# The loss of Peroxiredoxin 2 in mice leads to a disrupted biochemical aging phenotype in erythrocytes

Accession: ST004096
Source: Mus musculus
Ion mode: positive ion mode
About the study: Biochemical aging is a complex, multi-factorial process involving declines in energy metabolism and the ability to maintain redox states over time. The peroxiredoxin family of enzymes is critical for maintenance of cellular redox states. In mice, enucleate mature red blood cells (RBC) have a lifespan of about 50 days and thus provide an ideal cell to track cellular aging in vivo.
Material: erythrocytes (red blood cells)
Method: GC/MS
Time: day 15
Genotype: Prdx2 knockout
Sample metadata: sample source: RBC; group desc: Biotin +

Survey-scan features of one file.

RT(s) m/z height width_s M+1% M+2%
883 227.3 7.6e5 1 - -
883 174.2 7.3e5 1 - -
883 246.3 7.3e5 1 - -
883 169.2 7.0e5 1 - -
883 228.2 6.9e5 2 - -
883 200.3 6.6e5 1 - -
883 104.1 6.5e5 2 - -
883 216.3 6.2e5 1 - -
883 273.3 6.1e5 1 - -
883 156.2 5.8e5 1 - -
883 340.4 5.7e5 1 - -
883 172.2 5.6e5 2 - -
883 181.2 5.4e5 1 - -
883 325.1 5.4e5 2 - -
883 204.2 5.3e5 2 - -
883 90.5 5.3e5 2 - -
883 103.1 5.3e5 1 - -
883 188.3 5.3e5 1 - -
883 209.1 5.2e5 2 - -
883 352.0 4.7e5 2 - -
883 313.3 4.7e5 1 - -
883 283.2 4.6e5 1 32 -
883 196.2 4.4e5 1 - -
883 190.2 4.3e5 2 - -
883 61.1 4.2e5 1 - -
883 241.3 4.2e5 1 - -
883 186.2 4.1e5 1 - -
883 254.2 4.1e5 1 - -
883 176.2 4.0e5 2 - -
883 339.4 3.9e5 1 - -
883 141.0 3.9e5 2 - -
883 89.1 3.8e5 1 - -
883 183.2 3.7e5 1 - -
883 202.3 3.7e5 2 - -
883 457.5 3.7e5 1 - -
883 231.3 3.6e5 2 - -
883 195.1 3.5e5 2 - -
883 184.2 3.4e5 1 - -
883 212.2 3.3e5 2 - -
883 198.2 3.3e5 1 - -
883 365.8 3.2e5 1 - -
883 54.2 2.9e5 2 - -
883 192.3 2.9e5 3 - -
883 364.1 2.9e5 1 - -
883 232.3 2.9e5 3 - -
883 299.2 2.8e5 2 - -
883 170.1 2.8e5 1 - -
883 194.2 2.7e5 2 - -
883 105.0 5.4e6 1 - -
883 368.0 2.5e6 2 - -
883 117.1 2.3e6 1 - -
883 74.1 2.1e6 2 - -
883 155.2 1.4e6 1 - -
883 326.2 1.2e6 2 - -
883 116.1 1.1e6 1 - -
883 72.1 1.0e6 2 - -
883 191.2 9.5e5 2 - -
883 193.2 9.2e5 2 - -
883 187.2 8.4e5 1 - -
883 162.2 8.1e5 2 - -
883 78.1 7.3e5 1 - -
883 197.2 6.2e5 1 - -
883 101.1 6.1e5 1 - -
883 352.6 4.6e5 2 - -
883 53.1 4.4e5 1 - -
883 195.2 4.0e5 1 - -
883 141.2 3.9e5 2 - -
883 90.0 3.8e5 1 - -
883 182.2 3.7e5 2 - -
883 211.1 3.2e5 1 - -
883 230.5 3.2e5 2 - -
902 206.3 2.9e5 3 - -
903 72.4 3.4e5 1 - -
907 206.5 3.2e5 2 - -
913 72.3 3.0e5 2 - -
915 206.5 4.1e5 3 - -
916 206.2 3.7e5 4 - -
924 206.2 3.4e5 3 - -
924 72.4 2.6e5 2 - -
935 206.1 2.7e5 6 - -
943 206.3 3.6e5 3 - -
950 206.5 5.2e5 2 - -
952 311.3 2.8e5 3 - -
972 206.5 5.4e5 5 - -
980 341.1 4.6e5 60 - -
982 311.3 1.5e6 1 28 11
993 206.3 4.4e5 6 - -
995 72.5 2.8e5 2 - -
1006 206.6 7.1e5 3 - -
1015 206.2 2.9e5 4 - -
1021 206.3 3.3e5 2 - -
1033 72.5 3.8e5 1 - -
1034 206.2 3.5e5 2 - -
1043 311.3 3.1e5 2 - -
1046 206.5 4.3e5 4 - -
1053 206.2 3.5e5 4 - -
1059 72.4 3.2e5 2 - -
1067 206.2 3.6e5 1 - -
1071 206.3 4.0e5 3 - -
1076 206.6 8.2e5 1 - -
